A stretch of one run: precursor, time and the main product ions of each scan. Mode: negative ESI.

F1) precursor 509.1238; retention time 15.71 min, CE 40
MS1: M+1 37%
92.081 ... 58,
92.087 ... 62,
99.925 ... 100,
100.934 ... 16,
162.917 ... 15,
176.932 ... 13,
177.902 ... 15,
177.936 ... 16,
179.919 ... 17,
194.907 ... 19,
509.125 ... 26

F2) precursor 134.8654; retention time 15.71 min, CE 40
99.926 ... 35,
134.866 ... 100

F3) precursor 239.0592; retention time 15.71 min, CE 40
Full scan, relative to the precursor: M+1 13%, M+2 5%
74.990 ... 21,
91.022 ... 19,
93.001 ... 15,
149.010 ... 9,
223.029 ... 100

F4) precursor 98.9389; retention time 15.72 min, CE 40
55.990 ... 1,
92.082 ... 2,
92.087 ... 2,
98.939 ... 100

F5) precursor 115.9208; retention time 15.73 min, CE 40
97.931 ... 8,
99.926 ... 100

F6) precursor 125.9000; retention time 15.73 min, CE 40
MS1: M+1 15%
83.044 ... 8,
92.084 ... 91,
103.862 ... 11,
125.900 ... 100

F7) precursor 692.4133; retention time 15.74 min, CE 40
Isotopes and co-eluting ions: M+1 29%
70.997 ... 51,
141.057 ... 100,
147.831 ... 57,
178.989 ... 59,
283.265 ... 99,
306.281 ... 65,
476.260 ... 57,
492.067 ... 63,
661.800 ... 61

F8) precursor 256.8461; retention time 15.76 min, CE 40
92.086 ... 4,
99.926 ... 9,
116.929 ... 100

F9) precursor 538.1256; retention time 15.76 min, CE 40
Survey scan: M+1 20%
92.081 ... 48,
92.086 ... 37,
92.959 ... 18,
99.926 ... 100,
102.929 ... 23,
118.924 ... 30,
130.858 ... 22,
165.019 ... 21,
264.152 ... 21,
322.199 ... 21,
346.125 ... 20,
371.863 ... 21,
454.207 ... 20

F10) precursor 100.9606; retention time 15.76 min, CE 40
83.930 ... 5,
100.961 ... 100

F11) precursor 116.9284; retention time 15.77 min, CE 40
92.082 ... 2,
99.926 ... 35,
116.929 ... 100

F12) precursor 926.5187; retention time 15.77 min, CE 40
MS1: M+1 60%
99.926 ... 9,
116.929 ... 100

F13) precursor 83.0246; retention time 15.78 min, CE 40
56.001 ... 1,
66.959 ... 1,
68.001 ... 1,
83.025 ... 100

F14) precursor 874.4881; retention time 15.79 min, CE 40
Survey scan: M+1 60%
99.926 ... 6,
116.929 ... 100

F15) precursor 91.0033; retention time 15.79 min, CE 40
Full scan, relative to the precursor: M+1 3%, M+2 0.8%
65.014 ... 100,
84.947 ... 38

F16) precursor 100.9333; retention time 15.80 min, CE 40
83.930 ... 1,
100.933 ... 100

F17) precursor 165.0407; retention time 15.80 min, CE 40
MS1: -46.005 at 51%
66.009 ... 23,
74.990 ... 11,
92.086 ... 8,
93.001 ... 7,
116.928 ... 6,
121.030 ... 19,
149.009 ... 100,
165.041 ... 12

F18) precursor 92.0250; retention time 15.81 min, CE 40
65.014 ... 100,
92.025 ... 67

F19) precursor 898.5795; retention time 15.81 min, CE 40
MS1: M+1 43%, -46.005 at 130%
92.082 ... 30,
92.088 ... 17,
112.986 ... 34,
116.929 ... 100,
139.071 ... 4,
167.058 ... 4,
599.371 ... 4,
604.015 ... 4,
833.455 ... 6

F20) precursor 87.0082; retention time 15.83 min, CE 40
87.008 ... 100

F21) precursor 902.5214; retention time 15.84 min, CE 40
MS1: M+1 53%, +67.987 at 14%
99.926 ... 8,
116.929 ... 100

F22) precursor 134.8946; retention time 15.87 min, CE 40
99.926 ... 7,
134.895 ... 100

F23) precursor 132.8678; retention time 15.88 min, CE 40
65.014 ... 4,
67.030 ... 1,
91.030 ... 1,
92.085 ... 1,
97.931 ... 1,
105.010 ... 1,
106.041 ... 1,
116.836 ... 1,
132.868 ... 100

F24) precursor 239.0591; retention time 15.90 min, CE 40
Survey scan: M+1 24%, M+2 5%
74.990 ... 16,
91.022 ... 12,
92.082 ... 11,
92.088 ... 5,
93.001 ... 9,
116.929 ... 8,
149.009 ... 6,
223.029 ... 100

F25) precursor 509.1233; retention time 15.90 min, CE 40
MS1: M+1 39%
64.033 ... 16,
92.081 ... 87,
92.087 ... 92,
95.064 ... 17,
99.926 ... 100,
111.954 ... 17,
120.887 ... 18,
173.944 ... 24,
176.896 ... 22,
177.903 ... 32,
177.940 ... 40,
191.130 ... 19,
194.906 ... 24,
254.144 ... 19,
509.125 ... 35

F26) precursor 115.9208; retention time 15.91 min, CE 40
97.931 ... 9,
99.926 ... 100

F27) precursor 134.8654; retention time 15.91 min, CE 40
99.926 ... 27,
134.866 ... 100

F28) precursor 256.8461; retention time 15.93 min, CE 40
92.084 ... 10,
99.926 ... 7,
116.929 ... 100

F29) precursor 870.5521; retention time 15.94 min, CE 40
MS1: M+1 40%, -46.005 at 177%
92.082 ... 58,
112.986 ... 100,
129.014 ... 46,
547.299 ... 47,
619.196 ... 50

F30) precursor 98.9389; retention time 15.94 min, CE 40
63.007 ... 2,
92.084 ... 3,
98.939 ... 100

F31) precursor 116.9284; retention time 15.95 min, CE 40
92.084 ... 2,
99.926 ... 37,
116.929 ... 100

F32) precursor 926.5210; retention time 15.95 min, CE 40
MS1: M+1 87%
99.926 ... 6,
116.929 ... 100

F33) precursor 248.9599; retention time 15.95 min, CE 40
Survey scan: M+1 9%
55.945 ... 25,
67.706 ... 24,
73.630 ... 23,
83.263 ... 23,
104.537 ... 24,
112.986 ... 100,
230.379 ... 25

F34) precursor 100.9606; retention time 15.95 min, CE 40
83.930 ... 6,
100.961 ... 100

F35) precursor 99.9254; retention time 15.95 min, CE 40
73.024 ... 1,
83.930 ... 1,
97.931 ... 7,
99.926 ... 100

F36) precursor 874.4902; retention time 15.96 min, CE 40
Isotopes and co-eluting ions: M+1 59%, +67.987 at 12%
92.086 ... 13,
99.926 ... 6,
116.929 ... 100

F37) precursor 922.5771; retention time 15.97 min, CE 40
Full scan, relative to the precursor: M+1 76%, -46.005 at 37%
66.044 ... 22,
74.000 ... 20,
112.986 ... 100,
116.929 ... 60,
130.092 ... 23,
204.152 ... 23,
357.881 ... 25,
359.989 ... 29,
824.085 ... 35

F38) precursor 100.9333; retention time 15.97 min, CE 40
83.930 ... 1,
100.933 ... 100

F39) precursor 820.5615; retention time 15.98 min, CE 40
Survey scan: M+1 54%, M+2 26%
70.974 ... 9,
92.085 ... 100,
181.070 ... 11,
279.233 ... 87,
283.263 ... 19,
379.764 ... 12,
770.562 ... 19

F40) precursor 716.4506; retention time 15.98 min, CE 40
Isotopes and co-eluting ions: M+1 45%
58.024 ... 28,
78.959 ... 99,
106.042 ... 37,
149.098 ... 98,
205.003 ... 24,
275.056 ... 26,
281.248 ... 54,
283.264 ... 100,
347.252 ... 28,
441.832 ... 25,
586.526 ... 30,
637.600 ... 28

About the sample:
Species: Canis lupus familiaris
MS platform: Thermo Q Exactive Orbitrap
Study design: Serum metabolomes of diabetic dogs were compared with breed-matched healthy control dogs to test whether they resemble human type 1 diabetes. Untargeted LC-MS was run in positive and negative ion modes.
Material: serum
Sample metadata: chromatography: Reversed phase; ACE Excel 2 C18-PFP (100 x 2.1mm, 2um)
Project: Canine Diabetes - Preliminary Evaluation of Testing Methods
